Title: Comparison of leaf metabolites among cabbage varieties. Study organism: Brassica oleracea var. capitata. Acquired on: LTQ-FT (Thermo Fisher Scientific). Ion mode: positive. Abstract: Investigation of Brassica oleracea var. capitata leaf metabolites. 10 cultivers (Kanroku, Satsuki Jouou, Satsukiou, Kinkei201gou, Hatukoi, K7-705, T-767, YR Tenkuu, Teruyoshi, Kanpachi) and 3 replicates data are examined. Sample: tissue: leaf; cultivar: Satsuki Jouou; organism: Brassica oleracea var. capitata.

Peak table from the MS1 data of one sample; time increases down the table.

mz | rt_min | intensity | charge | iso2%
380.037 | 33.76 | 1.9e4 | - | -
376.042 | 33.79 | 5.2e4 | - | -
376.021 | 33.79 | 7.0e3 | - | -
308.000 | 33.83 | 1.9e4 | - | -
1101.763 | 33.83 | 8.5e3 | - | -
224.185 | 33.92 | 1.8e4 | - | -
315.093 | 33.92 | 1.4e4 | - | -
469.339 | 33.92 | 1.2e4 | - | -
728.366 | 33.92 | 1.0e4 | - | -
811.877 | 33.92 | 8.4e3 | - | -
266.232 | 33.96 | 4.6e4 | - | -
1118.795 | 33.96 | 6.5e3 | - | -
1118.764 | 33.99 | 1.4e4 | 1 | -
142.097 | 33.99 | 9.8e3 | - | -
378.017 | 33.99 | 7.3e3 | - | -
249.206 | 34.02 | 2.0e4 | - | -
381.035 | 34.05 | 3.0e4 | - | -
495.114 | 34.05 | 1.8e4 | - | -
309.997 | 34.05 | 1.5e4 | - | -
1126.686 | 34.05 | 1.2e4 | - | -
1124.722 | 34.05 | 7.8e3 | - | -
1120.727 | 34.09 | 5.3e4 | - | -
1119.649 | 34.09 | 1.9e4 | - | -
1102.623 | 34.09 | 9.2e3 | - | -
1102.738 | 34.09 | 7.8e3 | - | -
1101.763 | 34.09 | 5.6e3 | - | -
224.185 | 34.12 | 1.6e4 | - | -
608.267 | 34.12 | 1.5e4 | - | -
836.536 | 34.12 | 8.4e3 | - | -
843.453 | 34.15 | 1.1e4 | 1 | -
540.927 | 34.15 | 8.4e3 | - | -
1124.754 | 34.15 | 7.1e3 | - | -
611.262 | 34.15 | 6.0e3 | - | -
376.020 | 34.15 | 4.9e3 | - | -
612.289 | 34.18 | 1.3e4 | - | -
812.421 | 34.18 | 1.2e4 | - | -
726.344 | 34.18 | 1.2e4 | - | -
541.615 | 34.21 | 1.0e4 | - | -
470.357 | 34.25 | 3.6e4 | - | -
641.270 | 34.25 | 1.5e4 | - | -
